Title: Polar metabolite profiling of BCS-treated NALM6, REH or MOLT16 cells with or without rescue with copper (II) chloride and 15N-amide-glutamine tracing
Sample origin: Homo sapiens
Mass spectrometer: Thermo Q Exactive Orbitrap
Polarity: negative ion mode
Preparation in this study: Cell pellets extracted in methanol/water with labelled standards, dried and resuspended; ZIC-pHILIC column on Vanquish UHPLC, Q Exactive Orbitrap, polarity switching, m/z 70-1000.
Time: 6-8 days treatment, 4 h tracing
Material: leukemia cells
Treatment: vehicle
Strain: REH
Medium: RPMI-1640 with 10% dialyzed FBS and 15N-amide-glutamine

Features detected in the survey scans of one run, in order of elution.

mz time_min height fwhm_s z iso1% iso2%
390.998 9.61 2.6e5 6 - - -
319.079 9.61 2.6e5 10 - - -
259.046 9.61 2.5e5 16 - - -
348.047 9.61 2.3e5 7 - - -
383.066 9.61 2.3e5 4 - - -
395.084 9.61 2.1e5 4 - - -
340.061 9.61 2.0e5 13 - - -
321.083 9.61 1.8e5 13 - - -
499.094 9.61 1.7e5 4 - - -
330.116 9.61 1.7e5 9 - - -
232.047 9.61 1.6e5 12 - - -
371.044 9.61 1.6e5 6 - - -
405.049 9.61 1.5e5 7 - - -
349.042 9.64 1.4e6 33 - - -
409.100 9.64 9.6e5 36 1 19 -
390.082 9.64 6.9e5 10 - - -
893.222 9.64 5.6e5 9 - - -
131.000 9.64 3.8e5 25 - - -
96.960 9.64 3.2e5 36 - - -
129.032 9.64 3.1e5 44 - - -
143.109 9.64 3.0e5 17 - - -
139.005 9.64 2.9e5 12 - - -
507.081 9.64 2.5e5 23 - - -
568.130 9.64 2.4e5 15 1 16 -
345.065 9.64 2.4e5 7 - - -
273.093 9.64 2.3e5 21 - - -
142.016 9.64 2.2e5 29 - - -
333.078 9.64 2.2e5 29 - - -
230.981 9.64 1.7e5 6 - - -
279.062 9.64 1.7e5 20 - - -
391.053 9.64 1.6e5 10 - - -
134.051 9.64 1.6e5 9 - - -
337.042 9.66 6.5e5 35 - - -
147.045 9.66 1.8e6 10 - - -
168.029 9.66 1.6e6 12 - - -
152.061 9.66 1.5e6 12 - - -
329.113 9.66 1.3e6 9 - - -
339.057 9.66 1.2e6 19 - - -
573.032 9.66 1.2e6 15 - - -
168.045 9.66 7.8e5 15 - - -
358.092 9.66 7.7e5 12 1 16 -
505.145 9.66 7.2e5 9 1 21 -
550.120 9.66 6.7e5 13 - - -
315.082 9.66 5.6e5 8 1 7 -
208.047 9.66 4.9e5 10 - - -
287.042 9.66 4.6e5 10 1 8 -
319.048 9.66 3.6e5 21 - - -
505.066 9.66 3.4e5 19 - - -
295.068 9.66 3.2e5 10 - - -
355.053 9.66 2.9e5 10 - - -
95.962 9.66 2.6e5 12 - - -
265.021 9.66 2.6e5 6 - - -
374.086 9.66 2.6e5 13 - - -
580.066 9.66 2.5e5 10 - - -
83.025 9.66 2.4e5 35 - - -
346.047 9.66 2.4e5 23 - - -
290.052 9.66 1.9e5 4 - - -
370.060 9.66 1.9e5 13 - - -
575.032 9.66 1.8e5 3 - - -
372.039 9.66 1.7e5 17 - - -
688.212 9.66 1.7e5 7 - - -
421.064 9.66 1.5e5 7 - - -
104.036 9.68 9.2e5 13 - - -
74.025 9.68 8.5e5 13 - - -
122.987 9.68 4.8e5 16 - - -
405.068 9.68 3.2e5 24 - - -
756.097 9.68 2.8e5 6 - - -
249.062 9.68 2.6e5 10 - - -
221.031 9.68 2.3e5 8 - - -
256.237 9.68 1.9e5 4 - - -
125.026 9.68 1.8e5 15 - - -
481.085 9.68 1.8e5 25 - - -
273.026 9.68 1.7e5 4 - - -
409.063 9.68 1.6e5 10 - - -
380.049 9.68 1.5e5 12 - - -
318.036 9.70 1.5e5 13 - - -
323.063 9.71 2.4e6 26 1 14 -
535.028 9.71 5.9e5 26 1 26 -
152.013 9.71 5.1e5 13 - - -
278.999 9.71 4.8e5 19 - - -
353.009 9.71 4.3e5 9 - - -
157.125 9.71 4.0e5 39 - - -
183.014 9.71 2.5e5 10 - - -
242.081 9.71 2.5e5 6 - - -
306.008 9.71 2.1e5 10 - - -
274.057 9.71 1.9e5 4 - - -
278.003 9.71 1.8e5 7 - - -
87.020 9.71 1.6e5 6 - - -
190.037 9.73 1.7e6 64 - - -
169.993 9.73 1.1e6 25 - - -
113.026 9.73 7.3e5 16 - - -
154.016 9.73 7.2e5 17 - - -
78.959 9.73 6.6e5 13 - - -
183.063 9.73 3.6e5 15 - - -
351.094 9.73 3.2e5 16 - - -
293.052 9.73 2.9e5 15 - - -
732.138 9.73 2.7e5 4 - - -
589.027 9.73 2.5e5 18 1 26 -
109.042 9.73 1.9e5 12 - - -
187.026 9.73 1.7e5 9 - - -
345.028 9.73 1.6e5 28 - - -
350.074 9.75 3.2e5 13 - - -
124.000 9.76 8.2e5 23 - - -
175.043 9.76 6.4e5 7 - - -
366.069 9.76 5.6e5 16 - - -
134.049 9.76 4.5e5 17 - - -
262.019 9.76 4.3e5 10 - - -
574.035 9.76 2.9e5 15 - - -
146.095 9.76 2.3e5 6 - - -
100.988 9.76 1.8e5 12 - - -
343.092 9.78 2.4e5 10 - - -
130.053 9.78 5.3e5 12 - - -
185.970 9.78 3.5e5 17 - - -
98.025 9.78 3.4e5 39 - - -
302.052 9.78 3.1e5 13 - - -
106.997 9.78 2.8e5 36 - - -
229.960 9.78 2.8e5 7 - - -
175.001 9.78 2.4e5 7 - - -
402.050 9.78 1.8e5 20 - - -
471.027 9.78 1.4e5 35 - - -
257.982 9.81 1.9e6 6 - - -
261.073 9.81 7.5e5 13 - - -
154.016 9.81 4.7e5 26 - - -
136.043 9.81 3.7e5 20 - - -
862.154 9.81 3.1e5 9 - - -
137.037 9.81 2.6e5 15 - - -
88.041 9.81 2.3e5 15 - - -
360.027 9.81 2.3e5 22 - - -
275.014 9.81 2.3e5 9 - - -
294.084 9.81 2.1e5 15 - - -
99.020 9.81 2.0e5 16 - - -
248.969 9.81 1.5e5 7 - - -
361.023 9.83 5.9e5 29 - - -
137.042 9.83 1.6e6 12 - - -
525.038 9.83 9.7e5 16 - - -
686.122 9.83 8.6e5 12 1 30 12
156.003 9.83 2.6e5 16 - - -
330.045 9.83 1.9e5 3 - - -
331.051 9.83 1.8e5 32 - - -
259.978 9.83 1.5e5 7 - - -
78.959 9.85 6.4e5 7 - - -
118.053 9.85 3.8e5 12 - - -
263.041 9.85 2.6e5 32 - - -
338.074 9.85 2.2e5 28 - - -
352.089 9.85 2.0e5 15 - - -
116.985 9.85 2.0e5 19 - - -
200.987 9.85 1.9e5 16 - - -
229.036 9.85 1.9e5 15 - - -
262.057 9.85 1.6e5 22 - - -
237.126 9.85 1.5e5 7 - - -
233.031 9.85 1.5e5 5 - - -
124.000 9.88 1.8e6 17 - - -
320.063 9.88 1.3e6 17 1 15 -
339.960 9.88 6.3e5 20 1 19 -
95.981 9.88 4.5e5 505 - - -
144.032 9.88 4.3e5 22 - - -
110.993 9.88 2.5e5 25 - - -
412.065 9.88 2.0e5 11 1 40 -
858.137 9.88 2.0e5 10 - - -
115.078 9.88 1.8e5 15 - - -
156.014 9.88 1.5e5 9 - - -
307.066 9.90 2.2e6 13 1 13 4
197.980 9.90 4.4e5 9 - - -
197.982 9.90 4.2e5 13 - - -
286.051 9.90 3.3e5 9 - - -
477.070 9.90 3.0e5 12 - - -
154.998 9.90 2.7e5 10 - - -
678.074 9.90 2.5e5 10 - - -
179.048 9.90 2.3e5 15 - - -
81.046 9.90 2.1e5 16 - - -
108.005 9.90 2.1e5 25 - - -
219.176 9.90 2.1e5 28 - - -
526.042 9.90 2.0e5 15 - - -
115.042 9.90 1.9e5 12 - - -
125.768 9.90 1.9e5 15 - - -
116.037 9.90 1.8e5 22 - - -
453.016 9.90 1.7e5 15 - - -
252.526 9.90 1.6e5 6 - - -
369.021 9.90 1.5e5 13 - - -
251.025 9.92 2.4e6 12 2 33 -
569.013 9.92 2.2e5 9 1 22 -
354.073 9.92 1.6e5 10 - - -
71.014 9.93 8.9e5 13 - - -
114.021 9.93 4.9e5 23 - - -
197.058 9.93 4.7e5 12 - - -
199.026 9.93 3.5e5 16 - - -
260.072 9.93 3.3e5 9 - - -
242.177 9.93 2.9e5 20 - - -
334.126 9.93 2.8e5 10 - - -
558.066 9.93 2.2e5 10 - - -
168.985 9.93 2.0e5 10 - - -
160.009 9.93 2.0e5 10 - - -
154.995 9.93 1.5e5 16 - - -
503.007 9.95 1.7e5 13 - - -
335.063 9.95 5.4e5 20 - - -
226.084 9.95 4.0e5 13 - - -
291.084 9.95 3.6e5 13 - - -
495.081 9.95 2.2e5 21 - - -
252.023 9.95 2.2e5 3 - - -
362.054 9.95 2.2e5 12 - - -
156.997 9.95 2.2e5 10 - - -
192.989 9.95 2.0e5 15 - - -
527.033 9.95 1.6e5 4 - - -
233.156 9.95 1.5e5 17 - - -
343.021 9.97 1.3e6 9 1 9 -
503.087 9.97 2.3e5 9 - - -
697.053 9.98 4.8e5 9 1 29 -
431.077 9.98 3.9e5 12 - - -
174.966 9.98 3.6e5 6 - - -
199.992 9.98 3.0e5 17 - - -
453.090 9.98 2.7e5 29 1 22 -
232.047 9.98 2.3e5 9 - - -
409.009 9.98 2.1e5 33 - - -
151.995 9.98 1.8e5 12 - - -
248.984 9.98 1.7e5 7 - - -
333.028 9.98 1.6e5 17 - - -
119.000 9.98 1.6e5 13 - - -
410.103 9.98 1.6e5 12 - - -
275.042 10.00 1.4e6 19 1 13 -
717.065 10.00 4.1e5 12 - - -
126.021 10.00 3.4e5 33 - - -
364.070 10.00 3.3e5 10 - - -
446.034 10.00 2.6e5 14 - - -
406.044 10.00 2.2e5 16 - - -
216.033 10.00 1.7e5 10 - - -
221.031 10.00 1.7e5 12 - - -
371.020 10.00 1.6e5 12 - - -
335.044 10.02 1.2e6 3 1 8 -
138.988 10.02 1.0e6 6 - - -
566.980 10.02 8.2e5 3 - - -
396.971 10.02 6.7e5 19 - - -
392.053 10.02 6.0e5 42 - - -
308.982 10.02 5.9e5 3 - - -
570.998 10.02 5.3e5 4 - - -
276.988 10.02 5.1e5 3 - - -
72.993 10.02 5.0e5 39 - - -
426.070 10.02 4.2e5 15 - - -
394.052 10.02 3.7e5 41 - - -
334.048 10.02 3.3e5 4 - - -
385.016 10.02 3.2e5 9 - - -
380.052 10.02 2.8e5 6 - - -
475.067 10.02 2.8e5 16 - - -
394.944 10.02 2.7e5 4 - - -
383.064 10.02 2.6e5 12 - - -
275.014 10.02 2.5e5 4 - - -
353.054 10.02 2.2e5 13 - - -
362.043 10.02 2.2e5 33 - - -
380.065 10.02 2.2e5 9 - - -
350.976 10.02 2.0e5 4 - - -
458.041 10.02 2.0e5 19 - - -
373.040 10.02 2.0e5 4 - - -
351.039 10.02 1.9e5 16 - - -
156.014 10.02 1.8e5 9 - - -
172.959 10.02 1.8e5 16 - - -
136.035 10.02 1.5e5 6 - - -
319.031 10.04 7.4e5 13 1 17 -
274.058 10.05 6.9e5 18 - - -
78.959 10.05 5.7e5 6 - - -
382.081 10.05 4.4e5 13 1 21 -
387.068 10.05 3.5e5 16 - - -
174.964 10.05 2.8e5 12 - - -
418.045 10.05 1.6e5 14 - - -
359.063 10.07 1.9e5 30 - - -
381.045 10.07 2.1e6 16 1 14 -
213.003 10.07 4.5e5 15 - - -
249.062 10.07 3.6e5 16 - - -
289.021 10.07 2.8e5 17 - - -
100.988 10.07 1.9e5 16 - - -
436.055 10.07 1.6e5 15 - - -
234.026 10.07 1.5e5 10 - - -
83.014 10.10 2.3e6 7 - - -
146.019 10.10 5.0e5 55 - - -
426.023 10.12 2.3e6 16 - - -
428.017 10.12 1.9e6 15 1 17 -
267.073 10.12 4.4e5 11 - - -
383.067 10.12 2.4e5 10 - - -
175.088 10.12 2.3e5 7 - - -
189.042 10.12 2.1e5 7 - - -
317.016 10.12 1.8e5 10 - - -
98.967 10.12 1.5e5 10 - - -
314.042 10.14 3.9e5 10 - - -
88.012 10.15 9.3e5 9 - - -
122.993 10.15 3.1e5 44 - - -
397.043 10.15 2.8e5 13 - - -
147.024 10.15 2.7e5 10 - - -
294.994 10.15 2.5e5 26 - - -
219.035 10.15 2.0e5 10 - - -
481.543 10.15 1.6e5 10 - - -
303.032 10.17 1.3e6 13 - - -
128.001 10.17 1.1e6 39 - - -
112.990 10.17 6.1e5 6 - - -
217.036 10.17 2.8e5 17 - - -
134.049 10.17 1.9e5 9 - - -
171.141 10.17 1.8e5 10 - - -
324.027 10.17 1.5e5 7 - - -
481.041 10.19 3.3e5 13 - - -
303.531 10.19 1.2e6 10 - - -
129.060 10.19 3.7e5 9 - - -
91.022 10.19 3.3e5 6 - - -
482.038 10.19 2.2e5 4 - - -
443.055 10.19 1.9e5 3 - - -
232.947 10.19 1.9e5 7 - - -
229.036 10.19 1.7e5 7 - - -
605.004 10.21 1.9e5 22 - - -
339.058 10.22 8.1e5 18 1 15 -
73.030 10.22 8.0e5 10 - - -
129.015 10.22 5.1e5 6 - - -
426.007 10.22 4.3e5 14 1 17 -
602.136 10.22 2.6e5 16 - - -
566.114 10.22 2.4e5 25 - - -
427.030 10.22 2.0e5 13 - - -
301.018 10.22 1.8e5 23 - - -
564.964 10.22 1.6e5 6 - - -
365.054 10.24 5.2e5 28 1 25 -
191.030 10.24 1.3e6 6 - - -
208.048 10.24 8.3e5 25 - - -
302.534 10.24 6.8e5 15 - - -
347.044 10.24 5.4e5 20 - - -
167.046 10.24 3.9e5 19 - - -
427.025 10.24 3.6e5 24 - - -
304.033 10.24 3.2e5 13 - - -
619.038 10.24 2.6e5 15 - - -
86.025 10.24 2.2e5 44 - - -
346.047 10.24 1.8e5 17 - - -
250.987 10.24 1.7e5 4 - - -
555.064 10.24 1.5e5 16 - - -
430.062 10.26 2.1e5 23 - - -
409.022 10.26 1.8e5 13 - - -
379.029 10.27 2.4e6 10 1 11 9
218.032 10.27 2.2e6 44 - - -
166.045 10.27 1.5e6 22 - - -
147.025 10.27 1.3e6 7 - - -
217.017 10.27 1.1e6 26 - - -
129.016 10.27 9.6e5 10 - - -
343.029 10.27 9.3e5 19 1 22 16
168.992 10.27 8.7e5 13 - - -
601.072 10.27 7.6e5 17 - - -
191.091 10.27 7.5e5 17 - - -
361.039 10.27 7.0e5 20 - - -
461.025 10.27 6.5e5 17 - - -
209.041 10.27 6.5e5 13 - - -
129.028 10.27 4.8e5 6 - - -
619.082 10.27 4.5e5 16 - - -
113.007 10.27 3.8e5 9 - - -
584.125 10.27 3.6e5 20 - - -
409.073 10.27 3.3e5 19 - - -
147.041 10.27 3.2e5 7 - - -
146.986 10.27 3.2e5 6 - - -
216.021 10.27 3.0e5 15 - - -
419.040 10.27 2.8e5 4 - - -
382.966 10.27 2.5e5 34 - - -
364.058 10.27 2.2e5 27 - - -
655.060 10.27 2.0e5 19 - - -
118.025 10.27 1.8e5 6 - - -
276.073 10.27 1.6e5 22 - - -
401.036 10.28 1.9e5 17 - - -
423.040 10.29 2.3e6 20 - - -
443.015 10.29 2.1e6 19 1 17 -
211.035 10.29 1.7e6 19 - - -
147.036 10.29 1.3e6 17 - - -
385.052 10.29 1.1e6 18 - - -
341.073 10.29 1.1e6 26 - - -
147.079 10.29 6.5e5 17 - - -
190.949 10.29 5.6e5 13 - - -
89.013 10.29 4.8e5 19 - - -
404.066 10.29 4.5e5 9 - - -
299.039 10.29 4.3e5 17 - - -
381.543 10.29 3.5e5 4 - - -
291.084 10.29 2.6e5 6 - - -
424.055 10.29 2.4e5 38 - - -
457.025 10.29 2.4e5 18 - - -
636.044 10.29 2.3e5 15 - - -
307.066 10.29 1.5e5 4 - - -
401.086 10.31 2.8e5 17 - - -
600.024 10.31 2.5e5 15 - - -
401.031 10.31 2.3e5 19 - - -
131.000 10.31 2.5e6 20 - - -
143.000 10.31 1.2e6 23 - - -
86.001 10.31 3.8e5 19 - - -
398.059 10.31 3.6e5 4 - - -
583.061 10.31 3.2e5 18 1 16 -
317.050 10.31 2.8e5 13 - - -
263.018 10.31 2.7e5 13 - - -
378.086 10.31 2.5e5 12 - - -
412.052 10.31 2.4e5 19 - - -
637.049 10.31 2.3e5 15 - - -
600.075 10.31 2.2e5 13 - - -
245.007 10.31 2.0e5 3 - - -
350.976 10.31 1.8e5 4 - - -
303.056 10.31 1.6e5 3 - - -
617.032 10.34 1.4e6 13 - - -
152.982 10.34 1.3e6 33 - - -
73.030 10.34 1.1e6 16 - - -
599.021 10.34 8.9e5 17 - - -
502.982 10.34 7.5e5 19 - - -
586.993 10.34 5.9e5 16 - - -
140.985 10.34 4.0e5 16 - - -
439.014 10.34 3.2e5 16 - - -
653.053 10.34 2.6e5 16 - - -
406.044 10.34 2.5e5 4 - - -
